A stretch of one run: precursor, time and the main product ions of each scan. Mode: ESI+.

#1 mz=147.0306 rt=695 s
# Dominant (over 50%)
124.015
# Major (20 to 50%)
97.008
# Minor (5 to 20%)
60.987; 64.928; 78.998; 123.964; 142.025; 147.031
# Trace (up to 5%)
99.004; 122.019

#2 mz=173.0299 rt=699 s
# Dominant (over 50%)
122.019; 150.014
# Major (20 to 50%)
99.004
# Minor (5 to 20%)
60.987; 78.998; 80.993; 97.008; 100.025; 132.004; 173.030

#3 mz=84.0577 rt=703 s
# Dominant (over 50%)
56.050; 84.056

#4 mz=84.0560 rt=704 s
# Dominant (over 50%)
56.050
# Minor (5 to 20%)
57.053

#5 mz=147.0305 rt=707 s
# Dominant (over 50%)
124.015
# Major (20 to 50%)
97.008
# Minor (5 to 20%)
60.987; 64.928; 78.998; 123.964; 142.025; 147.031
# Trace (up to 5%)
99.004; 122.019

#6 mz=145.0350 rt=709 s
# Dominant (over 50%)
122.019
# Major (20 to 50%)
62.930; 97.008; 121.966
# Minor (5 to 20%)
60.987; 78.998; 145.035
# Trace (up to 5%)
93.037; 103.956; 104.009

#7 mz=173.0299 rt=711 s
# Dominant (over 50%)
122.019; 150.014
# Major (20 to 50%)
99.004
# Minor (5 to 20%)
60.987; 78.998; 80.993; 97.008; 132.004; 145.035; 173.030

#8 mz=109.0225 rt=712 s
# Dominant (over 50%)
86.007
# Major (20 to 50%)
77.002
# Minor (5 to 20%)
65.993; 67.055; 70.942; 71.941; 74.998; 88.953; 89.009; 94.042

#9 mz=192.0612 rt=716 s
# Dominant (over 50%)
128.019
# Major (20 to 50%)
86.993; 100.025; 105.004
# Minor (5 to 20%)
68.983; 82.014; 110.009; 118.035; 146.030; 151.035

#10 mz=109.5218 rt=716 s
# Dominant (over 50%)
77.999; 87.005
# Minor (5 to 20%)
72.938; 74.998; 90.948
# Trace (up to 5%)
55.935; 65.993; 71.941; 89.009; 98.014

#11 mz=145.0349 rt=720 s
# Dominant (over 50%)
122.019
# Major (20 to 50%)
62.930; 97.008; 121.966
# Minor (5 to 20%)
60.987; 78.998; 145.035
# Trace (up to 5%)
93.037; 99.004; 103.956

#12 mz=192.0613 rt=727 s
# Dominant (over 50%)
128.019
# Major (20 to 50%)
86.993; 100.025; 105.004; 151.035
# Minor (5 to 20%)
68.983; 82.014; 110.009; 118.035; 146.030

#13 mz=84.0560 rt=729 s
# Dominant (over 50%)
56.050; 84.056
# Trace (up to 5%)
57.054; 64.896; 77.066; 77.982; 81.912

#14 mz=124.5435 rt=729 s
# Dominant (over 50%)
60.958; 81.015
# Major (20 to 50%)
72.010
# Minor (5 to 20%)
97.029; 102.022; 120.033

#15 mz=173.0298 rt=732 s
# Dominant (over 50%)
122.019; 150.014
# Major (20 to 50%)
99.004
# Minor (5 to 20%)
60.987; 78.998; 80.993; 97.008; 132.004; 145.035; 173.030

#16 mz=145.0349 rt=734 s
# Dominant (over 50%)
62.930; 121.966; 122.019
# Major (20 to 50%)
97.008
# Minor (5 to 20%)
60.987; 78.998; 93.037; 103.956; 145.035
# Trace (up to 5%)
120.024

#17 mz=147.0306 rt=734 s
# Dominant (over 50%)
124.015
# Major (20 to 50%)
64.928; 123.964
# Minor (5 to 20%)
60.987; 78.998; 97.008; 122.019; 142.025; 147.031
# Trace (up to 5%)
99.004

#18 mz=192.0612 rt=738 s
# Dominant (over 50%)
128.019
# Major (20 to 50%)
86.993; 100.025; 105.004; 151.035
# Minor (5 to 20%)
68.983; 82.014; 110.009; 118.035; 146.030

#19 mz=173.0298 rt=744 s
# Dominant (over 50%)
122.019; 150.014
# Major (20 to 50%)
99.004
# Minor (5 to 20%)
60.987; 78.998; 80.993; 97.008; 132.004; 145.035; 173.030

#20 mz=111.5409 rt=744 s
# Dominant (over 50%)
89.002
# Major (20 to 50%)
88.005
# Minor (5 to 20%)
56.965; 59.931; 77.017; 79.997; 98.008
# Trace (up to 5%)
97.010; 100.011; 100.014

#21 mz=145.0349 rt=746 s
# Dominant (over 50%)
62.930; 121.966; 122.019
# Major (20 to 50%)
78.998; 97.008
# Minor (5 to 20%)
60.987; 93.037; 103.956; 145.035
# Trace (up to 5%)
120.024

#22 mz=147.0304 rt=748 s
# Dominant (over 50%)
124.015
# Major (20 to 50%)
64.928; 97.008; 123.964
# Minor (5 to 20%)
60.987; 78.998; 142.025; 147.031
# Trace (up to 5%)
119.086; 122.020

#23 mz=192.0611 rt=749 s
# Dominant (over 50%)
128.019
# Major (20 to 50%)
86.993; 100.025; 105.004; 151.035
# Minor (5 to 20%)
68.983; 82.014; 110.009; 118.035; 146.030

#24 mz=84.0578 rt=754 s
# Dominant (over 50%)
56.050
# Minor (5 to 20%)
57.054
# Trace (up to 5%)
52.048; 61.068

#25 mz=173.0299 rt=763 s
# Dominant (over 50%)
122.019; 150.014
# Major (20 to 50%)
99.004
# Minor (5 to 20%)
60.987; 78.998; 80.993; 97.008; 132.004; 145.035; 173.030

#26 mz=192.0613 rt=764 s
# Dominant (over 50%)
128.019
# Major (20 to 50%)
86.993; 100.025; 105.004; 151.035
# Minor (5 to 20%)
68.943; 68.983; 82.014; 110.009; 146.030

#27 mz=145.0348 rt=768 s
# Dominant (over 50%)
62.930; 121.966; 122.019
# Major (20 to 50%)
97.008
# Minor (5 to 20%)
60.987; 75.027; 78.998; 93.037; 103.956; 145.035

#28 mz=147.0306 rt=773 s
# Dominant (over 50%)
124.015
# Major (20 to 50%)
64.928; 97.008; 123.964; 147.031
# Minor (5 to 20%)
60.987; 78.998; 142.025
# Trace (up to 5%)
56.058; 91.055

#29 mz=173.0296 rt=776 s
# Dominant (over 50%)
122.019; 150.014
# Major (20 to 50%)
99.004
# Minor (5 to 20%)
60.987; 78.998; 80.993; 97.008; 132.004; 145.035; 173.030

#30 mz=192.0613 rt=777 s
# Dominant (over 50%)
128.019
# Major (20 to 50%)
68.983; 86.993; 100.025; 105.004; 151.035
# Minor (5 to 20%)
82.014; 110.009; 118.035; 146.030

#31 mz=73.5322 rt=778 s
# Dominant (over 50%)
56.050
# Major (20 to 50%)
58.251
# Minor (5 to 20%)
50.060; 53.380; 56.185; 56.233; 58.563; 59.916; 65.369

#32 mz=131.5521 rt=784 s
# Dominant (over 50%)
88.005
# Major (20 to 50%)
115.964
# Minor (5 to 20%)
78.999; 79.018; 97.010; 111.021; 116.972
# Trace (up to 5%)
56.965; 57.935; 98.962

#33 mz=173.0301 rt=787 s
# Dominant (over 50%)
122.019; 150.014
# Major (20 to 50%)
99.004
# Minor (5 to 20%)
60.987; 78.998; 90.904; 97.008; 132.004; 145.035; 173.030

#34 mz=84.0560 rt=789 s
# Dominant (over 50%)
56.050
# Minor (5 to 20%)
57.053
# Trace (up to 5%)
57.034; 67.030

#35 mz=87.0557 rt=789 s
# Dominant (over 50%)
70.066
# Major (20 to 50%)
87.056
# Minor (5 to 20%)
59.061
# Trace (up to 5%)
53.039

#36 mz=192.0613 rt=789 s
# Dominant (over 50%)
100.025; 128.019
# Major (20 to 50%)
86.993; 105.004; 151.035
# Minor (5 to 20%)
68.983; 82.014; 110.009; 118.035; 146.030

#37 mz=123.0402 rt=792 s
# Dominant (over 50%)
56.965; 79.018
# Major (20 to 50%)
70.013; 100.025
# Minor (5 to 20%)
82.023; 88.024; 91.028; 118.035
# Trace (up to 5%)
80.050; 81.070

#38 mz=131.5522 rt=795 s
# Dominant (over 50%)
88.005
# Major (20 to 50%)
97.010; 115.964
# Minor (5 to 20%)
56.965; 78.999; 79.018; 111.020; 116.972
# Trace (up to 5%)
57.935; 60.045

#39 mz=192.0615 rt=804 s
# Dominant (over 50%)
128.019
# Major (20 to 50%)
86.993; 100.025; 105.004; 151.035
# Minor (5 to 20%)
68.943; 68.983; 82.014; 110.009; 146.030

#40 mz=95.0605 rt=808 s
# Dominant (over 50%)
72.028
# Major (20 to 50%)
63.023
# Trace (up to 5%)
54.034; 67.055; 81.034; 95.061

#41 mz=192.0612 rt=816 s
# Dominant (over 50%)
128.019
# Major (20 to 50%)
68.983; 86.993; 100.025; 105.004; 151.035
# Minor (5 to 20%)
82.014; 110.009; 118.035; 146.030

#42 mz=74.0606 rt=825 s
# Dominant (over 50%)
74.061
# Major (20 to 50%)
56.050
# Trace (up to 5%)
57.034

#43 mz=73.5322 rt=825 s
# Dominant (over 50%)
56.050
# Minor (5 to 20%)
52.917; 55.454; 58.066; 59.934; 70.141; 71.490

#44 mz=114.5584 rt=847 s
# Dominant (over 50%)
71.030
# Major (20 to 50%)
62.024
# Minor (5 to 20%)
59.037; 73.077; 94.045; 100.025
# Trace (up to 5%)
56.050; 67.030; 72.081; 82.053

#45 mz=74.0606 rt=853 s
# Dominant (over 50%)
74.061
# Major (20 to 50%)
56.050
# Trace (up to 5%)
57.034

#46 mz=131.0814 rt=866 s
# Dominant (over 50%)
88.005
# Major (20 to 50%)
97.010; 115.964
# Minor (5 to 20%)
79.000; 111.020; 116.972
# Trace (up to 5%)
57.935; 85.007

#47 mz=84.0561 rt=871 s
# Dominant (over 50%)
56.050; 57.053; 84.056
# Trace (up to 5%)
50.967; 80.979

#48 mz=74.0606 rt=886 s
# Dominant (over 50%)
74.061
# Major (20 to 50%)
56.050
# Trace (up to 5%)
57.034

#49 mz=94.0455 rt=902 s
# Dominant (over 50%)
71.030
# Major (20 to 50%)
62.024
# Trace (up to 5%)
80.035; 82.014

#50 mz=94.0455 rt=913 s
# Dominant (over 50%)
71.030
# Major (20 to 50%)
62.024
# Trace (up to 5%)
80.035; 82.014; 94.046

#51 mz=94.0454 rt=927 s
# Dominant (over 50%)
71.030
# Major (20 to 50%)
62.024
# Trace (up to 5%)
80.035; 82.014; 94.045

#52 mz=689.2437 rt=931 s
# Dominant (over 50%)
571.219; 629.224
# Major (20 to 50%)
398.137; 399.145; 412.153; 413.160; 427.176; 455.171; 602.237; 630.227

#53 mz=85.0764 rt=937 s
# Dominant (over 50%)
85.077
# Major (20 to 50%)
68.050
# Minor (5 to 20%)
58.066
# Trace (up to 5%)
57.045

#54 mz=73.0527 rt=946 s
# Dominant (over 50%)
56.050
# Major (20 to 50%)
58.029; 73.053
# Trace (up to 5%)
53.544; 56.145; 58.445; 59.721; 63.827; 65.809; 69.267

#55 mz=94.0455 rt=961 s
# Dominant (over 50%)
71.030
# Minor (5 to 20%)
52.019; 62.025; 94.046
# Trace (up to 5%)
53.027; 54.035; 65.039; 67.042; 67.055; 80.035

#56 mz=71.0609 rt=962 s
# Dominant (over 50%)
71.061
# Minor (5 to 20%)
54.035; 56.050
# Trace (up to 5%)
50.096; 50.738; 53.181; 55.624; 60.555; 65.779; 66.441

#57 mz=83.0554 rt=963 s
# Dominant (over 50%)
56.050; 57.054
# Trace (up to 5%)
67.030

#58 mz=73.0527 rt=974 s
# Dominant (over 50%)
56.050
# Major (20 to 50%)
58.029; 73.053
# Trace (up to 5%)
54.034; 55.042

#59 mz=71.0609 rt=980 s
# Dominant (over 50%)
71.061
# Minor (5 to 20%)
54.035; 56.050
# Trace (up to 5%)
52.945; 56.046; 64.206; 68.917; 69.053

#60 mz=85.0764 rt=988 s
# Dominant (over 50%)
85.077
# Minor (5 to 20%)
58.066; 68.050
# Trace (up to 5%)
56.050; 57.045

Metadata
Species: Arabidopsis thaliana
Acquired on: Q Exactive
Study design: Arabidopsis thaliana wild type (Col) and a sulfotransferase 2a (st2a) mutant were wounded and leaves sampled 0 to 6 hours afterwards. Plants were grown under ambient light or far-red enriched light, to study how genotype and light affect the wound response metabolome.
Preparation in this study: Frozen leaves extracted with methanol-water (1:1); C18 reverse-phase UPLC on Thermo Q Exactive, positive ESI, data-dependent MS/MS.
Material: leaves
Setting: far-red enriched light
Treatment: wounding
Method: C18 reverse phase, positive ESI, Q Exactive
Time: 3 h after wounding
Extract: methanol-water (1:1)
Genotype: sulfotransferase 2a mutant
Study: Athaliana WT mutant 0-6h positive mode
Repository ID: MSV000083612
